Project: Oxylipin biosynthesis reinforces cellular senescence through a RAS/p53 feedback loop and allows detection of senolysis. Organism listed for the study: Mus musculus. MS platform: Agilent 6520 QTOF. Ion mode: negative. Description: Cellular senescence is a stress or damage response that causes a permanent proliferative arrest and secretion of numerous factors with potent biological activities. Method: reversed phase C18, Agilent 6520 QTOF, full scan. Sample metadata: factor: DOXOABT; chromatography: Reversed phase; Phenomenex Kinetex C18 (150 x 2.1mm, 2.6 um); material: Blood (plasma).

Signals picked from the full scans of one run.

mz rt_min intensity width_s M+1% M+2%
627.492 28.74 3.2e3 12 - -
581.478 28.74 3.1e3 8 - -
789.664 28.74 3.0e3 61 - -
809.634 28.74 2.9e3 9 - -
780.627 28.74 2.5e3 18 - -
639.478 28.74 2.4e3 13 - -
1023.781 28.74 2.2e3 13 - -
778.426 28.74 2.0e3 30 - -
822.664 28.74 1.9e3 11 - -
997.729 28.74 1.7e3 18 - -
1093.834 28.74 1.7e3 13 - -
987.768 28.74 1.7e3 14 - -
966.726 28.74 1.6e3 15 - -
1085.802 28.74 1.5e3 12 - -
861.711 28.76 2.4e3 10 82 -
849.689 28.76 2.3e3 8 - -
89.030 28.76 2.1e3 18 - -
887.716 28.76 1.7e3 23 - -
976.781 28.76 1.3e3 9 - -
165.089 28.78 2.4e3 24 - -
466.444 28.78 2.2e3 10 - -
714.611 28.78 1.4e3 10 - -
772.632 28.78 1.4e3 9 - -
592.540 28.78 1.4e3 10 - -
409.385 28.80 3.4e3 10 - -
823.656 28.80 3.1e3 12 - -
907.718 28.80 3.1e3 21 - -
1019.781 28.80 2.6e3 40 - -
989.779 28.80 2.6e3 11 - -
874.714 28.80 2.5e3 7 - -
325.226 28.80 2.3e3 7 - -
839.613 28.80 2.2e3 12 - -
878.714 28.80 2.1e3 49 - -
806.642 28.80 2.1e3 13 - -
1031.779 28.80 2.0e3 21 - -
1047.824 28.80 1.8e3 9 - -
523.420 28.80 1.8e3 9 - -
1077.816 28.80 1.8e3 17 - -
1051.770 28.80 1.7e3 12 - -
1125.794 28.80 1.7e3 9 - -
664.591 28.80 1.7e3 68 - -
793.663 28.81 3.4e3 45 - -
923.729 28.81 1.9e3 10 - -
893.727 28.81 1.9e3 15 - -
820.658 28.81 1.8e3 6 - -
1117.849 28.81 1.4e3 12 - -
802.638 28.81 1.3e3 13 - -
794.655 28.81 1.2e3 10 - -
493.441 28.83 3.0e3 23 - -
617.531 28.83 1.6e3 15 - -
739.575 28.85 3.0e3 16 - -
933.742 28.85 2.8e3 42 - -
837.652 28.85 2.7e3 11 - -
945.766 28.85 2.4e3 23 - -
1023.764 28.85 2.3e3 14 - -
439.354 28.85 2.3e3 17 - -
1089.837 28.85 2.2e3 26 - -
1103.849 28.85 2.0e3 39 - -
973.775 28.85 1.9e3 18 - -
511.381 28.85 1.9e3 19 - -
955.709 28.85 1.8e3 14 - -
1037.771 28.85 1.8e3 6 - -
1075.843 28.85 1.8e3 18 - -
1015.779 28.85 1.5e3 6 - -
195.132 28.86 3.2e3 14 - -
1007.777 28.86 2.5e3 19 - -
809.649 28.86 1.9e3 18 - -
695.575 28.86 1.9e3 12 - -
892.725 28.86 1.4e3 12 - -
521.471 28.88 2.7e3 16 - -
749.618 28.88 2.4e3 13 - -
817.683 28.88 2.4e3 8 - -
845.702 28.88 2.1e3 12 - -
632.585 28.88 1.7e3 16 - -
959.776 28.88 1.5e3 12 - -
702.567 28.88 1.5e3 32 - -
827.663 28.88 1.4e3 42 - -
939.733 28.88 1.3e3 11 - -
665.583 28.90 2.9e3 10 - -
964.752 28.90 2.3e3 14 - -
651.546 28.90 2.3e3 7 - -
939.686 28.90 2.1e3 18 - -
916.632 28.90 2.1e3 13 - -
1119.841 28.90 2.1e3 51 - -
1059.819 28.90 2.0e3 17 - -
911.673 28.90 1.9e3 13 - -
948.751 28.90 1.8e3 9 - -
1091.840 28.90 1.7e3 24 - -
227.195 28.90 1.7e3 8 - -
734.602 28.90 1.6e3 10 - -
1141.846 28.90 1.5e3 10 - -
1139.854 28.90 1.4e3 6 - -
691.599 28.91 3.1e3 21 - -
185.185 28.91 3.0e3 9 - -
775.662 28.91 2.9e3 20 - -
393.300 28.91 2.3e3 20 - -
773.646 28.91 2.3e3 15 - -
917.731 28.91 2.2e3 6 - -
495.422 28.91 2.1e3 12 - -
1107.833 28.91 2.0e3 38 - -
578.518 28.91 1.8e3 23 - -
1131.862 28.91 1.6e3 10 - -
920.748 28.91 1.4e3 13 - -
689.603 28.93 2.8e3 32 - -
713.603 28.93 2.4e3 22 - -
915.605 28.93 2.4e3 38 - -
828.649 28.93 1.8e3 66 - -
719.611 28.95 3.3e3 25 - -
851.664 28.95 3.0e3 8 - -
623.500 28.95 2.8e3 8 - -
1005.792 28.95 2.7e3 85 - -
720.624 28.95 2.5e3 31 - -
811.594 28.95 2.2e3 12 - -
895.675 28.95 2.1e3 12 - -
844.611 28.95 2.1e3 10 - -
609.507 28.95 2.0e3 7 - -
764.647 28.95 2.0e3 21 - -
1001.768 28.95 1.9e3 12 - -
992.781 28.95 1.9e3 9 - -
1135.854 28.95 1.8e3 4 - -
221.153 28.96 3.0e3 24 - -
805.665 28.96 2.7e3 6 - -
621.546 28.96 2.7e3 11 - -
779.655 28.96 2.4e3 15 - -
863.695 28.96 2.1e3 9 - -
561.500 28.96 2.0e3 29 - -
481.411 28.96 1.6e3 12 - -
1065.806 28.96 1.3e3 21 - -
185.079 28.98 2.2e3 10 - -
537.448 28.98 1.7e3 12 - -
889.706 29.00 3.0e3 21 - -
593.499 29.00 2.8e3 12 - -
903.725 29.00 2.8e3 13 - -
1035.772 29.00 2.7e3 21 - -
818.612 29.00 2.6e3 12 - -
865.662 29.00 2.6e3 6 - -
961.750 29.00 2.6e3 25 - -
909.706 29.00 2.6e3 9 - -
689.563 29.00 2.6e3 15 - -
447.122 29.00 2.5e3 43 - -
853.607 29.00 2.4e3 12 - -
753.562 29.00 2.4e3 22 - -
1077.809 29.00 2.3e3 17 - -
1075.818 29.00 2.3e3 9 - -
1065.788 29.00 2.3e3 57 - -
1039.778 29.00 2.2e3 10 - -
778.643 29.00 2.2e3 15 - -
981.726 29.00 2.1e3 7 - -
1051.794 29.00 1.8e3 23 - -
887.671 29.00 1.7e3 12 - -
1137.848 29.00 1.7e3 24 - -
936.739 29.00 1.7e3 12 - -
521.452 29.01 2.1e3 9 - -
1133.849 29.01 2.0e3 73 - -
659.560 29.01 1.8e3 9 - -
282.251 29.01 1.6e3 87 - -
637.518 29.01 1.5e3 9 - -
992.793 29.01 1.4e3 9 - -
853.653 29.01 1.3e3 15 - -
96.960 29.03 2.7e3 355 - -
241.140 29.03 2.2e3 12 - -
595.506 29.03 1.9e3 6 - -
592.541 29.03 1.7e3 6 - -
529.452 29.03 1.7e3 9 - -
496.267 29.03 1.6e3 16 - -
879.695 29.05 3.0e3 5 - -
975.760 29.05 2.9e3 30 76 -
663.567 29.05 2.6e3 15 - -
639.468 29.05 2.6e3 8 - -
949.733 29.05 2.6e3 13 - -
822.680 29.05 2.5e3 14 - -
848.679 29.05 2.5e3 25 - -
609.494 29.05 2.4e3 14 - -
1047.804 29.05 2.4e3 11 - -
1009.751 29.05 2.2e3 27 - -
1091.826 29.05 2.2e3 9 - -
671.476 29.05 2.2e3 15 - -
957.743 29.05 2.0e3 8 - -
1071.801 29.05 1.7e3 12 - -
1129.822 29.05 1.7e3 5 - -
1083.779 29.05 1.6e3 9 - -
1101.826 29.05 1.4e3 12 - -
705.608 29.06 2.9e3 23 - -
703.603 29.06 2.7e3 38 - -
143.103 29.06 2.5e3 236 - -
321.180 29.06 2.5e3 10 - -
425.333 29.06 2.4e3 18 - -
181.156 29.06 1.7e3 10 - -
916.607 29.06 1.6e3 14 - -
890.740 29.06 1.5e3 14 - -
766.558 29.06 1.5e3 10 - -
338.313 29.06 1.3e3 9 - -
927.719 29.06 1.3e3 12 - -
720.375 29.06 1.3e3 9 - -
521.473 29.08 2.8e3 26 - -
101.024 29.08 2.7e3 250 - -
167.103 29.08 2.6e3 53 - -
466.447 29.08 2.1e3 6 - -
1055.913 29.08 2.0e3 20 - -
84.012 29.08 1.4e3 12 - -
